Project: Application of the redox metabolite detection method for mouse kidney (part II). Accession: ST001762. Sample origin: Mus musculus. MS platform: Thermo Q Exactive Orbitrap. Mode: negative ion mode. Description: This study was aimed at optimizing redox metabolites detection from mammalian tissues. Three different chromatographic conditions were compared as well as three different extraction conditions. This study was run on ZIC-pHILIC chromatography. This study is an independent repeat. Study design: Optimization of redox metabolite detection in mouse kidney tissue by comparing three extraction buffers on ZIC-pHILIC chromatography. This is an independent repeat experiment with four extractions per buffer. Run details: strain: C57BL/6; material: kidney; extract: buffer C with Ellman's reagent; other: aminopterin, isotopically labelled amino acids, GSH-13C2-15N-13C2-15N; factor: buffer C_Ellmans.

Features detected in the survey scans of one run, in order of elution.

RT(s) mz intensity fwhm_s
811 258.921 1.6e5 165
811 169.087 6.8e4 55
813 89.024 4.2e5 89
813 147.030 3.8e5 49
818 345.128 8.2e4 17
820 323.146 3.1e5 20
820 173.958 2.3e5 112
820 74.994 1.3e5 113
822 198.954 1.6e5 300
822 78.959 8.7e4 100
826 143.108 8.4e5 11
826 95.980 2.8e5 319
829 76.970 3.6e5 119
829 194.940 8.5e4 78
831 122.968 5.4e5 17
831 320.896 8.8e4 89
831 347.026 7.9e4 20
833 96.970 4.4e5 90
833 105.936 1.1e5 261
837 143.108 8.6e5 9
837 100.986 8.4e5 15
837 169.087 6.7e4 14
840 154.947 2.9e5 91
841 91.022 5.1e5 15
841 294.179 6.7e4 49
844 145.098 8.9e5 24
844 117.929 4.4e5 29
847 90.971 5.4e5 7
849 117.929 7.4e5 4
849 120.972 1.1e5 61
849 185.091 8.6e4 23
850 100.986 8.7e5 9
850 122.968 5.4e5 28
850 96.977 1.8e5 91
851 394.965 3.9e5 3
851 213.999 3.0e5 69
851 274.950 1.2e5 3
851 143.916 1.2e5 27
851 153.112 8.0e4 18
851 254.982 7.4e4 6
853 185.082 6.8e4 62
859 166.054 1.7e5 196
862 316.890 1.9e5 52
863 100.986 8.7e5 16
863 169.087 7.4e4 28
865 143.108 8.9e5 18
865 121.029 5.0e5 224
865 154.960 6.9e4 63
868 91.022 5.9e5 27
868 156.921 1.3e5 28
869 368.871 6.7e4 9
871 114.934 5.1e5 135
871 381.970 2.0e5 28
872 118.927 2.9e5 111
872 196.903 2.7e5 231
872 298.914 1.2e5 30
872 196.910 1.1e5 75
874 138.911 2.1e5 166
874 283.264 1.4e5 3
875 350.861 1.4e5 30
878 213.982 1.9e5 27
878 510.886 8.4e4 22
880 444.948 8.4e4 22
880 153.997 2.5e5 30
881 195.086 3.2e5 24
883 91.022 6.8e5 30
883 174.108 1.5e5 21
884 100.986 8.3e5 31
884 273.883 2.3e5 146
884 131.083 1.8e5 24
884 301.051 1.3e5 16
886 151.040 2.1e5 77
886 378.988 1.9e5 22
886 235.079 1.6e5 21
886 274.880 9.7e4 65
890 183.113 2.5e5 24
890 169.087 6.6e4 19
892 94.993 3.2e5 105
892 127.076 6.5e4 15
895 238.870 9.8e4 64
895 290.894 8.2e4 6
896 143.916 1.4e5 187
896 154.947 1.1e5 94
896 389.476 1.1e5 24
898 192.911 3.5e5 240
898 234.872 7.2e4 37
898 116.924 6.5e4 6
899 89.024 3.9e5 7
901 178.903 1.5e5 189
902 122.968 5.4e5 39
902 240.871 1.3e5 36
902 156.921 1.2e5 150
907 116.933 6.5e4 12
908 237.871 7.9e4 58
910 290.945 1.4e5 91
911 89.024 3.8e5 15
911 138.942 1.3e5 326
914 151.040 2.0e5 21
917 84.009 5.9e5 25
919 394.966 3.5e5 3
919 204.913 2.0e5 417
919 166.054 1.5e5 15
920 100.986 7.8e5 13
920 141.002 9.8e4 19
922 122.968 5.5e5 12
922 90.971 5.5e5 19
922 180.958 1.8e5 416
923 143.108 8.7e5 31
923 91.022 7.2e5 18
923 94.993 3.9e5 28
923 239.060 8.8e4 49
923 188.954 6.8e4 75
923 169.087 6.7e4 46
926 216.854 7.5e4 48
928 116.924 6.8e4 6
932 279.233 8.9e4 3
932 265.148 8.1e4 4
934 91.022 7.6e5 7
934 244.875 8.3e4 126
934 99.926 7.8e4 163
937 143.108 8.3e5 9
940 89.024 3.9e5 34
941 100.986 8.2e5 33
941 157.123 8.0e5 103
941 122.968 6.4e5 22
941 115.076 5.3e5 160
941 76.970 3.2e5 267
941 166.054 1.5e5 232
941 270.888 6.8e4 3
943 90.971 5.4e5 18
943 171.066 9.1e4 435
943 116.933 6.6e4 6
944 94.993 4.1e5 16
944 154.960 1.0e5 28
946 143.108 8.2e5 6
946 166.023 6.6e4 28
952 94.993 3.9e5 6
952 238.889 7.0e4 45
953 143.108 8.4e5 9
953 156.943 5.6e5 418
953 154.960 1.2e5 45
955 222.915 4.0e5 409
955 96.977 1.7e5 24
958 140.966 1.6e5 418
959 256.890 9.7e4 12
964 122.968 6.0e5 24
965 91.022 8.1e5 15
965 118.927 2.5e5 142
971 94.993 5.3e5 6
971 170.028 6.6e4 21
974 100.986 8.2e5 18
976 90.971 5.5e5 33
976 220.936 8.1e4 15
976 227.071 7.4e4 52
977 89.024 3.7e5 27
979 169.087 7.1e4 88
980 117.929 8.5e5 6
982 96.977 1.6e5 24
982 250.153 8.5e4 28
986 122.968 5.1e5 13
986 281.249 8.8e4 33
988 117.929 8.9e5 12
989 100.986 7.7e5 9
992 336.868 9.8e4 45
994 100.986 8.2e5 15
994 122.968 5.4e5 15
995 84.009 7.5e5 45
995 96.977 1.7e5 16
1000 259.984 7.0e4 27
1001 115.076 5.7e5 55
1001 303.975 9.5e4 24
1006 94.993 5.7e5 22
1006 163.062 1.1e5 126
1006 416.947 8.3e4 28
1007 89.024 3.8e5 30
1007 494.890 7.4e4 24
1009 154.947 1.0e5 60
1009 350.976 7.4e4 30
1009 238.889 7.2e4 4
1010 122.968 5.6e5 12
1010 96.977 1.4e5 9
1010 306.985 9.6e4 27
1013 100.986 7.5e5 18
1015 157.123 8.8e5 193
1015 392.864 7.6e4 157
1018 91.022 8.7e5 13
1018 92.022 7.2e4 93
1021 74.991 6.8e4 115
1025 96.977 1.3e5 25
1025 330.922 7.3e4 22
1027 94.993 5.9e5 15
1028 117.929 7.9e5 9
1030 151.040 2.5e5 196
1033 176.942 6.8e4 120
1036 100.986 7.4e5 18
1036 94.993 6.3e5 4
1036 314.886 2.8e5 193
1037 365.993 7.3e4 27
1038 363.977 8.1e4 25
1039 115.076 5.3e5 21
